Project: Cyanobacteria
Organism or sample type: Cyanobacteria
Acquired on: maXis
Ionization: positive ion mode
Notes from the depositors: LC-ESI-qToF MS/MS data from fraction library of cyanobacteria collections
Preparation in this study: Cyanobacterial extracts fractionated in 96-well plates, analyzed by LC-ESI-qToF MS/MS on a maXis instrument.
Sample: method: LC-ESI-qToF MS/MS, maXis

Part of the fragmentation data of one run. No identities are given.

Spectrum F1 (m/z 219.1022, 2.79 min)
217.104 (55)
211.063 (66)
201.961 (78)
200.999 (72)
199.953 (59)
197.971 (54)
197.107 (78)
196.962 (66)
194.093 (61)
188.973 (54)
188.927 (54)
187.055 (80)
180.097 (100)
178.918 (61)
167.914 (61)
163.035 (54)
162.007 (70)
160.988 (93)
154.926 (54)
152.034 (66)
134.979 (55)
134.953 (54)
133.899 (59)
133.100 (54)
119.048 (74)
107.972 (65)
101.949 (68)
85.955 (61)

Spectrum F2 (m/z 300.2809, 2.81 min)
300.278 (100)
298.144 (4)
292.270 (3)
291.760 (3)
284.065 (3)
271.958 (3)
265.166 (4)
263.734 (4)
258.242 (3)
253.214 (3)
251.942 (3)
247.058 (3)
240.135 (3)
239.122 (3)
235.963 (3)
229.078 (3)
223.936 (3)
223.002 (3)
220.100 (7)
219.100 (12)
213.033 (3)
209.165 (3)
188.104 (3)
180.984 (3)
160.996 (3)
151.008 (3)
140.143 (8)
123.114 (3)

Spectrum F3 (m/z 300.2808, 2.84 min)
300.279 (100)
278.074 (6)
266.159 (6)
263.732 (6)
263.141 (5)
261.118 (6)
257.246 (9)
257.070 (5)
253.015 (6)
234.087 (6)
233.123 (5)
231.092 (6)
223.020 (5)
222.147 (6)
221.223 (6)
220.104 (8)
204.176 (5)
199.947 (6)
198.094 (5)
184.087 (6)
180.982 (5)
179.961 (5)
177.100 (5)
176.854 (5)
140.143 (9)
139.074 (5)
121.102 (6)
113.097 (5)

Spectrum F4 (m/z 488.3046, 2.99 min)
488.298 (100)
485.312 (3)
472.224 (3)
471.298 (6)
470.287 (7)
458.228 (4)
456.454 (3)
453.279 (3)
452.669 (3)
449.065 (4)
432.882 (3)
427.010 (4)
414.273 (5)
413.270 (14)
411.237 (4)
410.144 (4)
396.243 (3)
375.184 (3)
361.153 (3)
351.011 (4)
325.133 (3)
325.083 (3)
314.038 (4)
269.150 (3)
221.119 (4)
206.062 (4)
200.104 (3)
175.137 (3)

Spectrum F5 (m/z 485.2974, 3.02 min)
485.299 (41)
476.280 (38)
470.287 (100)
468.259 (31)
466.313 (64)
461.095 (45)
452.263 (35)
448.298 (32)
430.880 (33)
430.297 (40)
417.215 (36)
413.267 (86)
412.286 (50)
411.939 (42)
408.204 (37)
407.428 (49)
394.325 (31)
372.184 (37)
368.015 (34)
337.250 (37)
307.067 (37)
295.155 (36)
289.934 (47)
277.149 (43)
258.904 (42)
239.008 (38)
199.154 (33)
112.075 (34)

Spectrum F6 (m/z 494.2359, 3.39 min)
492.218 (100)
482.523 (34)
476.270 (25)
476.240 (25)
475.237 (23)
474.233 (28)
458.235 (24)
444.248 (26)
442.196 (27)
435.331 (24)
434.683 (25)
414.345 (25)
413.260 (25)
380.847 (28)
380.071 (24)
355.192 (34)
313.199 (33)
298.252 (23)
288.924 (25)
278.185 (35)
277.180 (24)
275.206 (33)
232.217 (28)
205.080 (30)
173.055 (44)
168.938 (28)
158.951 (23)
142.074 (28)

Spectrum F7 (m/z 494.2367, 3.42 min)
492.291 (22)
492.210 (100)
491.714 (19)
491.202 (18)
464.235 (22)
455.304 (18)
454.209 (17)
421.961 (22)
413.264 (18)
396.463 (24)
386.854 (19)
372.881 (23)
355.111 (17)
324.074 (25)
303.152 (19)
299.873 (19)
299.125 (19)
298.121 (19)
288.931 (30)
279.224 (20)
274.295 (25)
263.133 (18)
237.045 (38)
236.212 (21)
224.200 (20)
209.074 (20)
151.152 (27)
132.988 (18)

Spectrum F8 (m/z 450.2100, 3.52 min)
447.222 (53)
420.695 (51)
420.245 (51)
416.473 (59)
402.229 (49)
391.912 (50)
374.944 (63)
372.194 (51)
348.011 (57)
342.071 (52)
338.913 (56)
336.215 (62)
336.066 (57)
327.324 (51)
322.825 (50)
297.171 (65)
297.087 (56)
286.844 (50)
279.291 (62)
267.929 (49)
256.226 (57)
218.063 (52)
207.177 (67)
197.047 (62)
196.058 (100)
191.049 (58)
170.187 (53)
138.094 (51)

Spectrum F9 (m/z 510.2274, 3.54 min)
508.287 (57)
508.195 (64)
507.194 (26)
495.222 (42)
494.206 (67)
493.216 (42)
492.215 (100)
492.116 (27)
490.404 (32)
490.272 (49)
480.404 (29)
480.208 (36)
462.205 (40)
460.185 (44)
444.999 (26)
392.200 (28)
380.094 (29)
374.124 (30)
336.067 (26)
327.043 (26)
294.187 (32)
253.038 (26)
226.096 (32)
214.085 (29)
165.055 (26)
165.009 (26)
133.103 (26)
108.041 (28)

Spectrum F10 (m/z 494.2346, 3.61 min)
492.209 (100)
491.586 (17)
491.458 (13)
491.233 (14)
461.204 (12)
459.278 (17)
457.238 (13)
443.103 (14)
442.199 (12)
424.155 (12)
418.897 (15)
401.452 (16)
378.067 (16)
369.228 (12)
328.878 (13)
327.213 (16)
279.926 (15)
278.213 (13)
273.015 (16)
220.048 (13)
203.050 (13)
187.016 (16)
173.151 (16)
165.073 (12)
157.020 (14)
148.002 (15)
147.113 (16)
137.062 (13)

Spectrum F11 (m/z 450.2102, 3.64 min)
450.203 (100)
448.823 (1)

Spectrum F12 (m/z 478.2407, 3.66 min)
476.255 (49)
476.179 (100)
475.334 (72)
474.101 (54)
462.133 (66)
461.295 (52)
450.296 (72)
446.219 (66)
441.342 (59)
430.862 (56)
394.794 (52)
377.159 (87)
369.137 (54)
363.254 (54)
306.153 (63)
291.100 (54)
279.218 (71)
278.202 (59)
274.151 (66)
269.097 (68)
220.101 (59)
165.012 (66)
153.059 (53)
139.035 (63)

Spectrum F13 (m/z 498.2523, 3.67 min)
496.242 (100)
495.221 (7)
495.016 (7)
491.701 (6)
490.709 (5)
484.693 (5)
481.237 (5)
480.224 (6)
479.346 (5)
478.236 (18)
478.096 (5)
466.247 (5)
456.899 (5)
430.144 (4)
424.152 (5)
333.219 (5)
331.214 (6)
314.108 (5)
310.142 (5)
294.197 (4)
256.998 (4)
231.051 (5)
210.112 (5)
200.045 (5)
195.102 (5)
189.186 (5)
179.138 (5)
155.027 (5)

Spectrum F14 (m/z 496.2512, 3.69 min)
494.223 (100)
494.073 (11)
493.210 (12)
485.332 (11)
482.214 (10)
481.203 (11)
480.234 (14)
479.237 (10)
478.231 (40)
476.208 (10)
471.803 (12)
470.805 (10)
469.187 (10)
460.235 (11)
452.151 (10)
446.268 (12)
433.021 (12)
415.219 (10)
398.046 (12)
376.325 (10)
374.894 (11)
356.902 (9)
251.155 (10)
249.911 (11)
242.099 (11)
226.949 (11)
203.135 (11)
173.146 (9)

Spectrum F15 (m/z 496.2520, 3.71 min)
494.220 (100)
493.210 (10)
492.986 (7)
492.226 (7)
480.237 (11)
479.235 (20)
478.234 (25)
476.212 (8)
474.192 (8)
471.423 (7)
465.106 (7)
460.406 (9)
438.158 (7)
403.084 (7)
377.198 (8)
347.113 (7)
333.662 (9)
300.104 (7)
288.928 (8)
284.075 (7)
233.048 (7)
226.953 (7)
207.028 (7)
204.938 (7)
195.080 (7)
178.965 (7)
174.159 (9)
173.153 (9)

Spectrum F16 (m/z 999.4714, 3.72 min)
529.218 (4)
514.224 (4)
513.225 (13)
512.219 (42)
511.227 (30)
510.222 (100)
507.219 (3)
496.216 (3)
495.212 (4)
494.211 (7)
493.213 (5)
492.206 (10)
480.201 (3)
478.198 (4)
464.207 (3)
462.189 (3)
460.189 (5)
350.072 (4)
338.055 (7)
337.064 (3)
336.062 (16)
296.068 (4)
295.057 (11)
261.088 (4)
260.088 (6)
232.074 (3)
200.070 (3)
148.063 (3)

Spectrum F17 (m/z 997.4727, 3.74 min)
514.228 (2)
513.223 (8)
512.222 (26)
511.333 (2)
511.226 (22)
510.221 (100)
495.212 (3)
494.207 (3)
492.212 (11)
478.191 (3)
464.210 (2)
462.198 (2)
461.187 (3)
460.183 (5)
457.239 (3)
350.078 (2)
338.052 (5)
337.067 (5)
336.059 (12)
327.050 (4)
297.056 (2)
296.058 (3)
295.056 (8)
260.089 (4)
251.030 (5)
231.088 (5)
230.077 (3)
215.058 (3)

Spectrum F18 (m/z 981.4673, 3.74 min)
750.834 (7)
513.220 (8)
512.215 (24)
511.224 (27)
510.222 (61)
509.185 (10)
497.254 (7)
496.245 (14)
495.229 (16)
494.217 (43)
493.215 (37)
492.213 (100)
490.238 (9)
466.192 (7)
459.214 (10)
458.215 (17)
457.220 (17)
456.216 (9)
446.230 (7)
340.065 (7)
336.066 (10)
275.159 (7)
251.048 (7)
232.059 (7)
228.216 (8)
222.162 (11)
220.055 (12)
218.057 (7)

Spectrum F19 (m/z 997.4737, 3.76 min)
752.337 (4)
751.832 (4)
525.292 (4)
513.221 (10)
512.218 (39)
511.227 (32)
510.222 (100)
509.514 (4)
494.221 (7)
493.212 (7)
492.212 (11)
463.198 (4)
378.107 (4)
337.073 (4)
336.060 (9)
327.045 (9)
314.058 (6)
313.075 (6)
297.056 (4)
296.060 (4)
295.057 (14)
260.090 (8)
253.171 (4)
242.040 (4)
230.078 (6)
218.073 (4)
183.024 (4)
180.066 (4)

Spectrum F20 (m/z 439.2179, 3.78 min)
437.195 (100)
384.212 (7)
362.079 (7)
359.248 (7)
315.085 (9)
288.170 (6)
286.067 (8)
285.071 (9)
284.067 (13)
265.119 (8)
222.163 (10)
222.083 (8)
221.153 (8)
218.061 (7)
216.043 (6)
212.904 (7)
205.154 (6)
200.044 (12)
183.023 (10)
182.030 (10)
179.147 (8)
167.063 (6)
164.070 (16)
149.128 (6)
140.088 (6)
131.996 (7)
129.027 (7)
112.045 (7)

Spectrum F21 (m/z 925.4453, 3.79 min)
923.154 (6)
923.010 (10)
922.007 (33)
812.107 (6)
513.227 (8)
512.221 (36)
511.228 (21)
510.221 (100)
508.190 (8)
495.205 (11)
494.212 (6)
492.214 (12)
462.192 (7)
460.181 (12)
454.180 (7)
439.202 (6)
438.194 (48)
437.193 (96)
336.058 (18)
295.060 (11)
294.059 (7)
266.052 (6)
260.085 (12)
244.159 (7)
231.086 (7)
224.024 (9)
218.054 (6)
214.084 (6)

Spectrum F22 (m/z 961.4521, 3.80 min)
783.260 (7)
735.034 (6)
665.150 (6)
549.150 (6)
548.302 (7)
532.183 (6)
510.225 (15)
507.701 (7)
497.236 (6)
496.216 (14)
495.227 (8)
494.216 (39)
493.213 (22)
492.214 (100)
480.240 (6)
479.229 (9)
478.235 (44)
429.920 (6)
410.453 (6)
368.091 (7)
358.038 (8)
342.049 (7)
295.078 (6)
289.926 (8)
253.092 (6)
236.050 (6)
210.138 (7)
128.950 (6)

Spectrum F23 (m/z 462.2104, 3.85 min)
460.213 (64)
460.158 (64)
459.253 (66)
436.198 (75)
418.205 (64)
418.050 (64)
399.027 (85)
389.980 (71)
377.078 (64)
375.079 (73)
374.131 (76)
322.082 (76)
319.882 (100)
316.114 (76)
279.960 (78)
268.962 (85)
255.186 (85)
233.176 (76)
222.159 (73)
220.048 (66)
205.040 (90)
203.047 (68)
186.024 (66)
171.078 (88)
161.134 (64)
138.061 (80)
134.057 (66)
95.048 (66)

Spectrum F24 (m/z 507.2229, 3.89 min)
493.217 (6)
492.215 (41)
488.230 (6)
478.199 (13)
476.146 (8)
463.201 (10)
462.201 (9)
460.185 (15)
429.244 (6)
408.119 (10)
396.907 (6)
337.068 (9)
336.061 (100)
308.062 (8)
287.046 (7)
280.030 (6)
279.214 (9)
275.057 (6)
260.111 (7)
260.088 (15)
251.026 (9)
249.181 (6)
233.249 (7)
230.077 (9)
205.023 (7)
193.070 (9)
167.109 (8)
140.001 (6)

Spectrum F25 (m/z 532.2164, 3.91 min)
530.188 (5)
529.290 (5)
529.186 (4)
485.099 (6)
454.820 (4)
452.265 (4)
427.045 (5)
400.168 (5)
397.891 (4)
344.877 (4)
327.889 (6)
313.867 (6)
305.161 (5)
296.060 (6)
280.219 (6)
279.307 (4)
279.214 (30)
278.210 (100)
277.151 (6)
272.952 (6)
264.021 (5)
246.000 (4)
244.993 (5)
240.020 (5)
236.194 (5)
232.165 (5)
159.881 (6)
144.982 (7)

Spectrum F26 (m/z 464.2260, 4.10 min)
462.200 (100)
461.282 (88)
456.162 (68)
452.997 (74)
448.890 (68)
441.856 (71)
438.528 (100)
429.215 (68)
420.409 (72)
405.737 (66)
380.097 (72)
376.691 (65)
372.950 (66)
366.118 (80)
364.008 (74)
363.951 (71)
279.227 (77)
267.034 (97)
242.926 (82)
239.099 (63)
225.154 (78)
220.937 (69)
211.988 (66)
203.984 (66)
193.197 (80)
187.187 (68)
148.085 (69)
146.089 (71)

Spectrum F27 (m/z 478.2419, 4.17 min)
476.214 (100)
462.800 (19)
447.210 (18)
434.214 (35)
432.958 (20)
419.036 (18)
414.162 (19)
411.849 (18)
379.299 (19)
377.824 (21)
371.112 (18)
369.091 (18)
368.159 (21)
367.281 (19)
361.882 (19)
331.257 (19)
324.705 (18)
315.887 (20)
293.893 (19)
278.749 (18)
278.208 (19)
277.047 (18)
256.229 (18)
245.969 (20)
238.023 (19)
177.048 (19)
160.990 (23)
111.082 (18)

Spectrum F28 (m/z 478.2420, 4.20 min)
476.215 (100)
475.336 (18)
474.148 (21)
452.879 (18)
445.146 (21)
439.049 (16)
431.167 (20)
430.135 (23)
428.000 (18)
426.408 (16)
419.720 (17)
418.103 (17)
403.276 (16)
379.140 (18)
376.761 (16)
368.208 (19)
360.826 (17)
351.334 (21)
349.237 (19)
321.889 (17)
300.876 (16)
271.203 (27)
261.055 (16)
240.032 (16)
224.200 (20)
218.048 (17)
210.065 (20)
142.150 (16)

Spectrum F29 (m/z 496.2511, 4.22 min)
494.284 (15)
494.207 (100)
494.028 (13)
493.214 (24)
480.223 (18)
479.237 (25)
478.232 (41)
468.225 (16)
461.178 (12)
449.159 (13)
402.209 (12)
393.011 (12)
389.131 (12)
371.798 (14)
370.831 (11)
366.895 (15)
346.153 (15)
333.171 (12)
311.130 (16)
288.922 (13)
281.333 (12)
225.115 (11)
224.202 (13)
180.037 (12)
152.185 (12)
144.941 (15)
141.013 (12)
119.086 (17)

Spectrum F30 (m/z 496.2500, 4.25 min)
496.244 (100)
494.210 (57)
493.214 (10)
480.230 (14)
478.228 (12)
475.743 (5)
462.174 (5)
455.545 (6)
452.137 (5)
432.229 (5)
427.061 (5)
418.876 (5)
398.017 (5)
369.193 (6)
367.257 (5)
362.858 (5)
361.003 (6)
360.157 (5)
342.925 (7)
302.036 (6)
300.910 (5)
288.919 (5)
278.208 (17)
239.004 (5)
226.949 (9)
205.165 (7)
158.953 (5)
109.069 (5)

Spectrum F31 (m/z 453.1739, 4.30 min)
453.168 (10)
438.238 (18)
425.220 (12)
424.223 (100)
406.219 (14)
405.003 (10)
388.246 (10)
372.915 (10)
294.231 (9)
277.143 (12)
245.083 (9)
231.102 (9)
218.052 (14)
216.043 (19)
205.154 (9)
201.035 (12)
197.089 (11)
184.842 (9)
183.025 (14)
182.037 (16)
165.057 (10)
162.057 (10)
156.018 (23)
146.056 (11)
145.006 (10)
107.086 (10)
101.003 (10)
98.022 (9)

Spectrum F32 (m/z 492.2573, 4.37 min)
489.269 (43)
478.229 (100)
461.183 (44)
460.189 (71)
459.193 (46)
449.814 (56)
426.979 (49)
420.507 (44)
414.259 (42)
375.032 (41)
367.891 (47)
335.883 (43)
335.201 (47)
303.918 (44)
290.933 (41)
288.927 (52)
278.207 (46)
239.007 (46)
236.050 (42)
235.137 (44)
226.799 (51)
219.092 (44)
218.042 (41)
211.192 (43)
207.180 (51)
199.063 (43)
164.067 (42)
115.073 (48)

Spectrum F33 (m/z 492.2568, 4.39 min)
490.281 (45)
478.234 (47)
469.153 (42)
458.189 (40)
457.443 (40)
441.187 (42)
433.936 (42)
433.161 (41)
426.881 (41)
425.509 (44)
415.069 (48)
414.433 (41)
413.258 (39)
403.823 (47)
402.232 (41)
401.767 (38)
387.023 (55)
354.867 (48)
329.888 (47)
304.126 (46)
297.205 (45)
295.167 (40)
288.928 (78)
286.224 (40)
278.207 (100)
246.035 (45)
223.078 (48)
200.070 (45)

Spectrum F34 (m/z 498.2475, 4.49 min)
498.240 (38)
496.244 (100)
495.986 (3)
495.248 (19)
494.240 (3)
493.145 (5)
480.234 (9)
478.237 (8)
466.283 (4)
442.957 (4)
442.250 (4)
441.187 (3)
439.663 (4)
432.176 (4)
401.125 (4)
380.890 (3)
375.106 (4)
353.235 (3)
344.882 (4)
279.893 (4)
267.155 (4)
266.089 (4)
253.010 (4)
226.950 (4)
194.847 (3)
141.013 (3)
138.066 (4)
95.058 (4)

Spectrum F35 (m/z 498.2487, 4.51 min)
496.243 (100)
495.320 (4)
495.213 (8)
495.052 (4)
480.238 (6)
479.260 (4)
478.241 (10)
469.209 (4)
461.846 (4)
457.179 (3)
451.969 (4)
419.892 (4)
417.213 (4)
416.275 (4)
407.696 (4)
401.034 (4)
380.882 (4)
378.049 (4)
349.360 (5)
343.162 (4)
294.949 (4)
278.211 (5)
274.981 (5)
250.125 (5)
239.195 (4)
226.950 (6)
211.059 (3)
200.019 (4)

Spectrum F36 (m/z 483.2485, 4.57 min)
481.234 (82)
480.230 (100)
480.172 (6)
400.078 (5)
368.805 (6)
343.885 (7)
335.829 (7)
278.102 (7)
256.001 (7)
248.853 (6)
248.050 (7)
236.023 (7)
232.934 (5)
220.178 (6)
218.052 (5)
139.076 (5)

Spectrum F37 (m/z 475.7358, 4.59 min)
475.729 (59)
462.031 (54)
461.731 (74)
460.228 (97)
455.195 (53)
446.195 (54)
442.251 (84)
438.401 (57)
424.226 (55)
423.182 (55)
415.264 (60)
406.207 (56)
392.788 (54)
387.149 (55)
382.053 (50)
375.211 (57)
365.189 (61)
358.247 (50)
339.200 (100)
337.867 (50)
332.864 (56)
278.205 (54)
253.178 (55)
246.079 (74)
240.045 (64)
234.930 (61)
200.051 (54)
164.078 (66)

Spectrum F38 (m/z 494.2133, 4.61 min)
492.242 (66)
492.216 (100)
488.218 (7)
480.229 (12)
478.236 (19)
475.451 (7)
466.202 (7)
462.703 (9)
459.818 (7)
458.228 (10)
456.308 (7)
446.213 (9)
430.239 (7)
429.905 (7)
413.216 (7)
389.106 (7)
382.675 (8)
340.289 (7)
323.119 (8)
312.077 (7)
292.916 (7)
290.025 (9)
288.924 (13)
278.209 (12)
243.045 (7)
242.921 (7)
228.957 (8)
166.087 (7)

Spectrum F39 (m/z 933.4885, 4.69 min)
481.234 (7)
480.232 (30)
479.237 (26)
478.235 (100)

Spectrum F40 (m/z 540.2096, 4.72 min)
540.213 (14)
497.195 (19)
496.196 (28)
495.207 (16)
494.200 (100)
477.728 (9)
440.165 (11)
439.176 (21)
438.293 (10)
438.166 (27)
433.198 (12)
432.197 (23)
375.208 (11)
374.196 (19)
363.156 (9)
360.165 (18)
352.287 (10)
342.151 (34)
330.187 (9)
313.199 (16)
312.183 (26)
296.178 (14)
294.170 (22)
280.158 (15)
274.145 (14)
262.146 (13)
219.990 (9)
193.021 (9)

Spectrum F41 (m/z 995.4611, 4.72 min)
546.143 (3)
543.200 (14)
542.204 (37)
541.205 (25)
540.205 (100)
538.187 (4)
536.193 (3)
497.201 (7)
496.198 (18)
495.202 (10)
494.197 (36)
481.240 (3)
480.222 (4)
479.229 (4)
478.232 (36)
458.172 (4)
456.182 (7)
441.174 (5)
440.169 (10)
439.179 (12)
438.172 (42)
435.191 (4)
434.196 (13)
433.204 (8)
432.198 (25)
424.159 (4)
410.175 (6)
360.157 (4)

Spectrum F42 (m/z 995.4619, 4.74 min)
546.224 (4)
543.202 (7)
542.199 (26)
541.208 (28)
540.203 (100)
536.190 (4)
512.207 (3)
497.196 (3)
496.198 (9)
495.202 (9)
494.197 (28)
480.236 (2)
479.234 (3)
478.234 (33)
476.191 (3)
458.180 (2)
457.184 (3)
456.181 (6)
441.168 (2)
440.168 (12)
439.171 (7)
438.174 (25)
434.193 (4)
433.200 (3)
432.199 (27)
420.159 (3)
360.166 (2)
294.169 (2)

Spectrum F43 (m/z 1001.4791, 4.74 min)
548.214 (4)
548.155 (2)
547.223 (3)
546.220 (8)
544.200 (4)
543.209 (5)
542.200 (21)
541.206 (7)
540.201 (8)
497.203 (4)
496.195 (9)
495.200 (5)
494.197 (5)
481.231 (10)
480.230 (45)
479.236 (31)
478.233 (100)
458.179 (3)
456.191 (3)
450.212 (3)
440.168 (12)
439.172 (9)
438.173 (7)
435.194 (3)
434.196 (4)
433.205 (2)
432.196 (2)
332.151 (2)

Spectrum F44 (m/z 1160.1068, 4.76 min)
932.461 (2)
931.974 (3)
931.470 (5)
930.976 (2)
930.472 (2)
705.846 (5)
705.350 (13)
704.849 (16)
704.348 (29)
703.847 (38)
703.349 (23)
702.846 (21)
496.196 (3)
494.198 (6)
478.225 (6)
477.725 (9)
477.224 (23)
476.726 (33)
476.226 (80)
475.728 (48)
475.226 (100)
458.244 (3)
457.249 (2)
456.251 (9)
425.229 (2)
424.222 (5)

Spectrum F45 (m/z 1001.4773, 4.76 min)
548.271 (3)
548.219 (3)
547.219 (4)
546.219 (5)
543.207 (6)
542.200 (11)
541.204 (6)
540.203 (13)
498.202 (3)
497.198 (5)
496.196 (8)
495.196 (2)
494.201 (6)
481.233 (7)
480.232 (32)
479.305 (2)
479.235 (24)
478.233 (100)
441.170 (2)
440.170 (4)
439.172 (4)
438.172 (8)
435.194 (3)
434.193 (7)
433.204 (2)
432.199 (3)

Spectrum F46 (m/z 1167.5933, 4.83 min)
713.334 (33)
712.827 (53)
712.334 (42)
711.831 (52)
711.339 (47)
710.833 (45)
518.179 (22)
515.177 (24)
512.168 (24)
511.176 (25)
510.169 (93)
485.215 (24)
484.716 (21)
484.210 (62)
483.713 (52)
483.213 (60)
480.158 (29)
477.721 (26)
477.220 (37)
476.231 (24)
459.242 (20)
458.247 (32)
457.253 (37)
456.250 (100)
455.240 (27)
426.222 (27)
425.226 (41)
424.224 (56)

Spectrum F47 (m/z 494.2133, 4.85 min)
492.241 (62)
474.375 (68)
467.746 (79)
458.241 (64)
443.671 (77)
442.242 (62)
429.241 (64)
400.835 (75)
256.079 (95)
196.197 (89)
196.063 (91)
163.037 (86)
161.013 (88)
146.080 (100)
122.063 (70)
96.939 (89)

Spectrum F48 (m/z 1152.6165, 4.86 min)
931.464 (3)
930.971 (2)
930.466 (4)
704.844 (3)
704.346 (9)
703.844 (20)
703.344 (21)
702.843 (33)
696.359 (2)
695.853 (3)
694.860 (3)
495.198 (2)
494.194 (8)
476.726 (6)
476.223 (33)
475.727 (36)
475.224 (100)
469.730 (2)
469.232 (2)
468.733 (3)
468.232 (8)
467.741 (4)
467.233 (6)
458.251 (4)
457.263 (2)
456.251 (7)
438.173 (3)
424.223 (2)

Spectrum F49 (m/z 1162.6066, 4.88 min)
932.467 (4)
931.967 (6)
931.471 (5)
710.830 (4)
706.341 (5)
705.846 (8)
705.347 (18)
704.848 (28)
704.347 (33)
703.846 (46)
703.347 (29)
702.845 (27)
510.168 (4)
496.193 (5)
494.197 (6)
483.207 (3)
478.725 (5)
478.224 (8)
477.724 (10)
477.223 (36)
476.725 (52)
476.224 (100)
475.726 (58)
475.225 (90)
458.248 (6)
456.249 (11)
432.197 (5)
424.225 (6)

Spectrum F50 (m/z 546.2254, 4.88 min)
512.012 (9)
501.171 (8)
497.205 (8)
481.231 (9)
480.288 (8)
480.231 (43)
479.233 (34)
478.707 (7)
478.350 (6)
478.232 (100)
475.217 (6)
458.262 (7)
457.255 (6)
444.686 (8)
440.161 (6)
433.237 (7)
424.220 (8)
404.173 (6)
394.232 (8)
365.876 (8)
341.131 (8)
280.147 (7)
244.014 (6)
184.038 (7)
164.075 (6)
162.941 (9)
149.017 (8)
148.122 (9)

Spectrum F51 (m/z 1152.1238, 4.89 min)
931.470 (4)
930.476 (9)
704.350 (6)
703.843 (27)
703.346 (22)
702.844 (34)
697.872 (5)
697.359 (4)
696.853 (4)
695.348 (9)
494.202 (10)
480.236 (6)
478.230 (9)
476.724 (10)
476.225 (24)
475.725 (47)
475.224 (100)
469.741 (5)
468.731 (8)
468.234 (18)
467.735 (9)
467.239 (13)
458.246 (4)
457.251 (8)
456.249 (7)
453.211 (4)
424.224 (8)
404.173 (4)
